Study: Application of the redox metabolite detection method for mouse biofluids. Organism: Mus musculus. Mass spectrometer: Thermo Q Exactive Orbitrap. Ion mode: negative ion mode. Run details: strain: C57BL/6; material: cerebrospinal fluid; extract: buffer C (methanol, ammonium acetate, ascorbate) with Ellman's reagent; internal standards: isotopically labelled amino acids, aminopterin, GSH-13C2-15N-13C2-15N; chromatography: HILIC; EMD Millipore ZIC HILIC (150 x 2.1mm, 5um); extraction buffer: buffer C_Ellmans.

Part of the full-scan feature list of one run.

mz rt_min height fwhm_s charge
121.030 15.13 2.8e5 74 -
128.035 15.13 2.2e5 17 -
136.040 15.13 6.5e4 276 -
332.063 15.13 4.1e4 5 -
169.087 15.13 3.8e4 32 -
149.097 15.13 3.4e4 114 -
89.024 15.16 3.7e5 57 -
135.030 15.16 3.6e5 9 -
94.993 15.16 1.6e5 60 -
334.896 15.16 4.6e4 32 -
156.943 15.18 2.3e5 424 -
96.977 15.18 7.2e4 9 -
306.985 15.21 4.4e5 3 1
257.981 15.21 1.9e5 3 -
259.985 15.21 6.3e4 3 -
260.993 15.21 4.0e4 3 -
141.002 15.23 5.6e4 26 -
135.030 15.31 3.5e5 11 -
89.024 15.31 3.1e5 9 -
96.977 15.33 7.2e4 5 -
128.035 15.38 2.1e5 27 -
89.024 15.41 3.2e5 12 -
88.040 15.41 3.1e4 56 -
90.971 15.44 2.1e5 39 -
117.019 15.44 1.7e5 12 -
96.977 15.44 7.1e4 8 -
135.971 15.49 4.6e5 26 -
294.179 15.49 3.2e4 7 -
129.019 15.51 2.7e5 27 -
363.977 15.51 1.1e5 18 -
332.063 15.64 3.2e4 2 -
128.035 15.69 2.0e5 6 1
115.076 15.71 2.9e5 11 -
262.908 15.71 9.5e4 263 -
194.940 15.71 3.1e4 173 -
122.968 15.74 1.1e5 14 -
96.977 15.81 6.9e4 8 -
135.030 15.86 3.3e5 8 -
128.035 15.86 2.2e5 50 -
226.018 15.86 3.2e4 5 -
134.047 15.91 3.3e4 17 -
228.992 16.04 1.9e5 21 1
425.971 16.04 8.3e4 18 -
401.960 16.06 4.3e4 12 -
115.076 16.09 2.8e5 35 -
169.087 16.09 3.3e4 15 -
426.938 16.13 4.0e4 9 -
94.993 16.19 2.1e5 56 -
280.905 16.19 4.1e4 6 -
135.971 16.26 4.9e5 51 -
162.960 16.26 1.2e5 69 -
135.030 16.34 3.4e5 23 -
105.019 16.34 1.4e5 133 -
121.030 16.37 2.6e5 20 -
134.047 16.37 3.5e4 9 -
257.982 16.39 1.8e5 3 1
396.970 16.39 1.1e5 5 -
307.989 16.39 7.0e4 5 -
96.977 16.39 6.8e4 11 -
426.937 16.39 6.6e4 5 -
332.063 16.39 5.2e4 5 -
364.991 16.39 4.3e4 4 -
155.000 16.39 3.2e4 9 -
177.029 16.39 3.2e4 8 -
135.030 16.42 3.0e5 5 -
135.030 16.54 3.2e5 8 1
90.971 16.57 2.1e5 146 -
176.028 16.62 2.0e5 6 -
394.987 16.62 5.2e4 17 -
220.147 16.62 3.3e4 11 -
591.944 16.64 4.6e4 8 1
416.947 16.69 1.4e5 53 -
258.977 16.69 6.8e4 27 -
174.984 16.69 3.8e4 35 -
304.978 16.69 3.4e4 27 -
308.981 16.74 4.8e4 29 -
135.971 16.77 3.3e5 23 -
352.971 16.77 5.0e4 24 -
169.087 16.77 4.2e4 30 -
135.030 16.79 3.4e5 12 -
259.984 16.79 2.2e5 38 1
394.944 16.79 5.1e4 28 -
184.961 16.79 3.2e4 33 -
372.957 16.81 6.8e4 36 -
305.978 16.81 4.7e4 25 -
121.029 16.82 2.5e5 9 -
303.975 16.82 2.5e5 37 -
257.969 16.82 7.2e4 29 -
478.921 16.82 4.1e4 25 -
96.977 16.84 6.7e4 15 -
394.993 16.84 5.0e4 27 -
350.975 16.86 4.8e5 30 -
306.985 16.87 5.9e5 38 1
438.929 16.87 9.7e4 29 -
394.986 16.89 5.4e4 15 -
394.980 16.89 6.0e4 24 -
94.993 16.97 2.6e5 47 -
351.979 16.97 7.6e4 32 1
239.140 16.97 3.6e4 20 -
96.977 16.99 6.0e4 11 -
396.970 17.02 8.1e4 11 -
134.047 17.02 3.4e4 12 -
94.993 17.04 2.8e5 8 -
229.976 17.09 1.9e5 17 -
257.981 17.09 1.1e5 3 -
591.944 17.09 7.5e4 3 -
199.983 17.09 7.2e4 51 -
364.991 17.09 4.1e4 12 -
426.955 17.17 6.6e4 29 1
96.977 17.17 5.9e4 6 -
332.897 17.22 4.3e4 14 -
94.993 17.27 3.0e5 15 -
128.035 17.32 2.0e5 69 -
365.993 17.32 1.4e5 26 -
127.004 17.32 6.7e4 97 -
154.999 17.35 3.9e4 23 -
135.030 17.37 3.3e5 18 -
115.076 17.40 2.9e5 18 -
363.977 17.40 5.2e4 23 -
116.929 17.40 4.4e4 35 -
96.977 17.45 5.9e4 6 -
129.019 17.50 2.3e5 11 -
329.925 17.50 3.3e4 48 -
135.030 17.52 3.3e5 8 -
169.087 17.55 3.4e4 18 -
94.993 17.57 3.4e5 29 -
89.024 17.57 3.2e5 33 -
121.030 17.57 2.7e5 127 -
154.960 17.57 1.0e5 143 -
172.970 17.60 1.4e5 204 -
392.864 17.60 3.4e4 11 -
397.964 17.67 4.4e4 17 -
244.906 17.67 3.8e4 4 -
134.047 17.67 3.5e4 14 -
129.019 17.75 2.1e5 30 -
314.886 17.75 8.9e4 175 -
156.908 17.77 8.3e4 24 -
110.025 17.80 1.9e5 32 -
336.868 17.82 3.7e4 121 -
169.087 17.82 3.2e4 35 -
250.948 17.85 2.1e5 167 -
328.925 17.85 1.8e5 220 -
406.903 17.87 9.0e4 181 -
176.942 17.87 3.2e4 86 -
117.019 18.02 2.0e5 139 -
257.981 18.05 5.4e5 3 1
135.971 18.05 3.9e5 81 -
426.938 18.05 3.1e5 3 -
115.004 18.05 2.0e5 6 -
138.020 18.05 1.6e5 290 -
152.989 18.05 1.5e5 6 -
330.047 18.05 1.3e5 3 -
416.947 18.05 1.2e5 5 1
260.993 18.05 1.1e5 3 -
138.986 18.05 8.2e4 6 -
276.987 18.05 8.0e4 4 -
364.991 18.05 7.0e4 3 -
350.975 18.05 6.4e4 5 -
275.013 18.05 5.1e4 3 -
89.024 18.13 3.1e5 54 -
105.019 18.13 1.4e5 50 -
154.960 18.13 1.0e5 68 -
254.919 18.20 1.5e5 179 -
115.076 18.25 2.8e5 36 -
110.025 18.25 2.0e5 59 -
94.993 18.28 3.5e5 23 -
376.861 18.30 5.9e4 75 -
169.087 18.33 3.3e4 24 -
96.977 18.40 6.9e4 45 -
134.047 18.40 3.4e4 8 -
135.030 18.43 3.2e5 29 -
147.030 18.45 1.8e5 32 -
94.993 18.60 3.7e5 6 -
276.901 18.63 3.3e4 31 -
94.993 18.70 3.5e5 15 -
96.977 18.70 6.4e4 14 -
354.879 18.75 6.1e4 137 -
294.912 18.75 5.8e4 59 -
194.906 18.78 7.8e4 87 -
135.030 18.83 3.3e5 21 -
194.952 18.83 7.9e4 155 -
90.971 18.85 1.6e5 24 -
116.929 18.88 8.7e4 95 -
316.894 18.90 4.3e4 38 -
234.945 18.93 4.7e4 22 -
244.906 18.95 4.4e4 23 -
169.087 18.95 3.3e4 60 -
382.866 18.95 3.2e4 17 -
100.986 19.01 4.0e5 48 -
122.968 19.01 1.9e5 51 -
246.930 19.01 7.7e4 69 -
416.842 19.01 3.4e4 16 -
310.878 19.02 3.8e4 20 -
328.879 19.06 8.5e4 42 -
96.977 19.06 6.7e4 100 -
350.870 19.06 3.7e4 17 -
394.851 19.08 5.5e4 18 -
352.894 19.08 4.0e4 14 -
135.030 19.08 3.3e5 86 -
213.982 19.08 5.4e4 36 -
